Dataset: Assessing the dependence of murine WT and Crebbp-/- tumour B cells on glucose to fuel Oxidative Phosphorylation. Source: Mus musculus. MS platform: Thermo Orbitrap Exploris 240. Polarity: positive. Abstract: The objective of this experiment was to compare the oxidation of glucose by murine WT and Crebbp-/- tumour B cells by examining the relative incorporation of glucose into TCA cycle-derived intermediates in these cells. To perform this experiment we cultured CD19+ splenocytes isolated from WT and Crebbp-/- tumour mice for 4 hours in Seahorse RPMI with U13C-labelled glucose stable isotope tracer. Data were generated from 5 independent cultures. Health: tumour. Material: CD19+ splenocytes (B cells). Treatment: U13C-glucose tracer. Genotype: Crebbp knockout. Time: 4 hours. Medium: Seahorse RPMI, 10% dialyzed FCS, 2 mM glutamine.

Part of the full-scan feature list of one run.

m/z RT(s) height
400.901 558 1.0e5
279.686 558 6.1e4
507.919 558 5.7e4
476.827 558 5.6e4
828.232 558 5.2e4
133.079 558 4.9e4
627.949 559 1.3e5
745.898 559 9.8e4
658.742 559 6.4e4
146.980 559 4.7e4
414.884 560 5.6e5
573.820 560 1.3e5
785.103 560 7.8e4
98.984 560 6.5e4
629.841 561 1.1e5
414.897 561 1.0e5
612.814 561 6.1e4
438.843 562 7.3e5
336.894 562 6.1e5
654.771 562 1.8e5
540.834 562 8.3e4
556.794 562 8.2e4
676.753 562 7.9e4
338.342 562 6.3e4
419.316 562 5.4e4
123.092 562 4.9e4
294.938 562 4.9e4
447.068 563 4.2e5
745.698 563 1.3e5
452.085 563 1.3e5
324.059 563 1.2e5
784.893 563 8.4e4
634.798 563 6.0e4
671.798 563 5.1e4
218.943 564 8.4e4
631.150 564 6.4e4
229.118 565 5.0e4
626.816 565 9.2e4
845.502 565 6.4e4
74.096 566 2.4e5
460.825 566 1.5e5
710.428 566 1.3e5
745.949 566 9.2e4
881.915 566 7.4e4
578.776 568 9.4e4
649.930 568 9.2e4
745.649 568 6.0e4
678.045 568 5.9e4
316.908 568 5.4e4
430.862 569 4.3e5
554.818 569 8.8e4
710.284 569 8.5e4
358.876 570 2.5e5
536.819 570 8.9e4
88.076 572 2.7e5
332.054 572 1.4e5
201.112 572 5.0e4
710.237 573 9.6e4
396.861 573 5.4e4
302.139 573 5.2e4
294.134 573 4.9e4
436.866 574 1.7e5
332.885 574 1.3e5
648.798 574 7.1e4
828.609 574 6.2e4
595.126 575 3.0e5
416.882 575 9.1e4
550.821 575 7.4e4
587.099 575 4.8e4
410.026 576 1.3e5
600.081 576 8.1e4
785.051 576 7.6e4
710.429 576 6.3e4
436.878 576 5.8e4
114.066 576 5.3e4
350.327 576 4.8e4
594.123 576 4.7e4
590.109 577 3.7e5
405.010 577 1.7e5
595.065 577 8.7e4
710.476 577 7.3e4
671.060 577 4.8e4
527.996 578 1.1e5
569.964 578 6.3e4
472.818 578 5.8e4
785.263 578 5.7e4
828.553 578 5.4e4
739.927 578 4.9e4
291.130 578 7.3e4
746.049 578 5.9e4
828.664 579 7.6e4
570.795 580 9.0e4
338.902 580 7.6e4
498.809 580 4.9e4
456.841 581 8.1e4
100.078 581 4.8e4
452.844 582 1.2e5
478.835 582 1.0e5
357.934 583 2.0e5
380.858 583 1.3e5
240.925 583 1.3e5
369.082 583 7.3e4
549.990 583 4.7e4
364.065 584 2.4e5
98.071 584 2.0e5
427.053 584 1.7e5
103.087 584 1.1e5
881.915 584 1.1e5
85.076 584 8.7e4
641.950 584 5.6e4
828.443 584 5.5e4
618.074 584 5.2e4
881.971 584 5.1e4
426.991 585 6.4e4
373.912 586 1.3e5
710.380 586 6.4e4
422.036 587 1.9e5
746.100 587 6.6e4
835.498 587 5.5e4
678.182 588 6.5e4
489.998 589 7.2e4
432.008 589 5.2e4
828.497 590 5.6e4
845.439 590 4.8e4
242.642 590 5.0e5
275.935 590 2.0e5
452.013 590 1.0e5
316.961 590 5.5e4
380.174 590 5.1e4
745.750 591 6.2e4
591.946 591 4.9e4
105.110 592 7.6e4
725.926 592 6.7e4
745.699 592 6.0e4
458.848 592 5.1e4
458.861 592 4.9e4
515.026 593 4.9e4
543.973 594 6.1e4
172.097 594 5.0e4
744.083 594 4.8e4
513.020 595 2.9e5
570.999 595 7.6e4
508.003 597 5.8e5
534.989 597 5.0e4
529.985 598 1.0e5
514.024 598 1.0e5
212.084 598 8.5e4
529.973 599 1.1e5
199.128 599 8.5e4
259.957 601 9.3e4
354.867 602 8.9e4
535.002 602 5.8e4
438.379 603 4.7e4
247.094 604 7.0e4
366.211 604 6.2e4
212.089 605 3.1e5
300.984 605 9.2e4
265.112 605 7.2e4
198.120 606 2.9e5
404.026 606 1.6e5
291.082 606 5.8e4
226.107 607 5.8e4
180.102 607 5.1e4
194.085 608 7.4e5
215.094 609 1.5e5
274.092 609 5.0e4
185.112 611 7.2e4
379.916 614 7.0e4
613.159 615 9.0e4
212.090 616 2.4e5
297.917 616 7.3e4
445.996 616 5.6e4
262.907 617 1.3e5
262.144 618 5.1e4
194.085 619 7.8e5
218.984 619 2.7e5
745.749 622 7.5e4
657.235 623 5.0e4
206.117 624 9.4e4
142.939 624 8.3e4
297.242 624 5.5e4
262.898 624 5.0e4
278.910 625 5.7e4
543.142 625 5.6e4
856.004 626 5.0e4
855.876 627 6.5e4
212.089 629 3.0e5
410.032 629 7.9e4
203.150 631 3.0e5
423.183 634 5.2e5
198.622 635 1.0e5
142.086 635 5.6e4
256.890 635 5.3e4
444.032 636 1.5e5
855.751 636 9.4e4
425.179 637 5.6e4
855.626 637 5.5e4
449.048 638 5.0e4
124.041 639 5.5e4
300.892 641 6.8e4
119.090 641 5.1e4
303.921 641 4.7e4
714.895 643 6.8e4
502.003 643 6.7e4
227.139 643 4.9e4
370.186 644 4.6e4
709.935 645 8.9e4
143.082 646 5.0e4
828.498 647 8.0e4
828.090 649 6.7e4
785.105 649 5.6e4
678.090 650 6.7e4
745.900 650 4.7e4
779.702 650 5.2e4
220.926 651 7.7e4
710.221 651 6.5e4
486.281 652 7.1e4
467.978 653 4.7e4
212.090 655 2.9e5
424.187 655 9.9e4
430.018 655 5.3e4
855.626 656 1.3e5
828.665 656 8.4e4
745.750 656 7.7e4
855.502 656 4.9e4
709.935 657 7.9e4
348.019 657 5.2e4
827.923 658 5.4e4
124.041 659 5.2e4
856.191 659 5.1e4
189.160 660 6.8e5
258.153 660 5.3e4
169.097 660 5.1e4
382.201 661 1.8e5
215.094 661 1.5e5
828.257 661 6.8e4
261.121 661 6.8e4
369.250 662 7.2e4
185.128 663 6.6e4
315.301 663 5.4e4
710.475 664 9.7e4
710.078 664 7.9e4
142.948 665 2.0e5
357.250 665 1.3e5
745.799 665 9.7e4
179.128 665 8.6e4
805.354 665 5.9e4
124.041 665 5.7e4
855.501 666 8.2e4
281.939 666 7.5e4
710.284 668 6.4e4
113.071 669 1.9e5
215.094 669 1.5e5
856.002 669 1.4e5
217.950 669 1.4e5
785.156 669 6.5e4
452.001 669 4.8e4
315.159 670 3.3e5
855.876 670 1.2e5
805.473 670 7.6e4
709.792 670 7.6e4
204.007 670 5.2e4
177.958 671 1.1e5
784.893 671 5.9e4
855.626 672 1.2e5
855.814 672 1.1e5
229.199 672 6.8e4
332.041 672 6.7e4
785.103 672 6.5e4
205.004 672 4.9e4
195.968 672 5.0e4
212.137 673 5.7e4
855.438 673 5.5e4
877.521 673 5.3e4
212.088 674 3.1e5
788.192 674 1.1e5
399.145 677 4.7e4
354.036 678 1.4e5
124.041 678 4.9e4
344.185 678 4.9e4
172.097 679 4.7e4
133.097 681 2.0e5
203.007 682 2.8e5
745.899 682 9.8e4
856.064 682 7.4e4
745.748 682 6.5e4
124.041 682 4.8e4
855.751 683 1.6e5
328.202 687 4.7e4
710.571 688 8.2e4
176.924 688 6.6e4
805.354 689 5.9e4
157.097 689 4.8e4
211.169 689 4.8e4
855.564 691 7.0e4
323.175 693 4.8e4
855.939 694 1.1e5
805.531 694 7.8e4
710.221 694 6.6e4
215.158 694 5.1e4
215.094 695 1.6e5
201.973 695 1.4e5
855.688 696 1.3e5
198.905 696 6.5e4
212.089 696 3.2e5
784.998 696 7.6e4
709.935 696 5.3e4
119.090 697 5.2e4
316.285 697 5.0e4
223.955 701 6.6e4
376.005 701 4.9e4
784.892 702 7.5e4
114.066 702 4.7e4
855.752 703 1.0e5
784.946 703 6.8e4
710.285 704 4.8e4
855.814 705 1.2e5
388.197 705 7.6e4
855.876 705 6.9e4
855.626 707 1.0e5
710.476 707 9.0e4
110.060 707 4.8e4
212.110 709 5.3e4
255.098 709 5.0e4
745.898 710 8.7e4
856.001 710 5.1e4
354.023 711 6.8e4
114.055 712 5.5e4
246.181 713 2.9e5
385.197 713 5.8e4
710.078 714 7.3e4
212.138 715 6.7e4
855.688 716 8.1e4
710.429 716 6.8e4
124.041 716 6.7e4
746.050 716 5.5e4
710.524 717 6.7e4
710.381 720 7.7e4
784.893 720 6.3e4
212.089 721 3.3e5
252.049 721 4.7e4
745.534 722 6.9e4
421.174 722 6.5e4
212.105 723 1.3e5
855.939 726 6.5e4
124.041 727 5.1e4
370.001 728 8.2e4
339.621 728 5.4e4
216.066 730 6.9e4
358.201 731 2.2e5
147.113 732 2.8e5
212.110 732 4.9e4
194.085 733 8.4e5
745.849 733 1.0e5
343.164 733 8.1e4
856.064 733 5.2e4
101.095 734 9.5e4
84.081 734 8.4e4
124.041 734 6.1e4
407.192 734 4.9e4
251.054 735 5.7e4
315.301 735 5.3e4
169.097 736 5.4e4
82.014 736 5.3e4
212.089 737 3.4e5
805.353 742 4.8e4
238.643 746 1.2e5
678.273 747 8.3e4
805.531 748 7.3e4
855.500 748 5.8e4
406.222 748 5.7e4
503.230 749 5.9e4
103.087 750 1.5e5
85.076 750 9.8e4
98.071 750 8.9e4
175.113 751 1.9e5
855.751 751 9.5e4
175.112 751 8.3e4
295.078 751 5.2e4
206.117 751 4.8e4
855.876 751 1.3e5
328.202 751 5.3e4
164.067 752 7.1e4
194.085 753 9.0e5
276.196 753 3.8e5
130.098 753 2.8e5
127.098 753 1.9e5
215.094 753 1.8e5
219.083 753 8.7e4
368.196 753 8.3e4
425.179 753 6.2e4
256.166 753 4.9e4
212.088 754 3.8e5
197.101 754 3.2e5
158.092 754 1.3e5
238.115 754 1.0e5
254.092 754 8.1e4
407.192 754 6.5e4
157.108 754 4.9e4
176.116 755 5.4e5
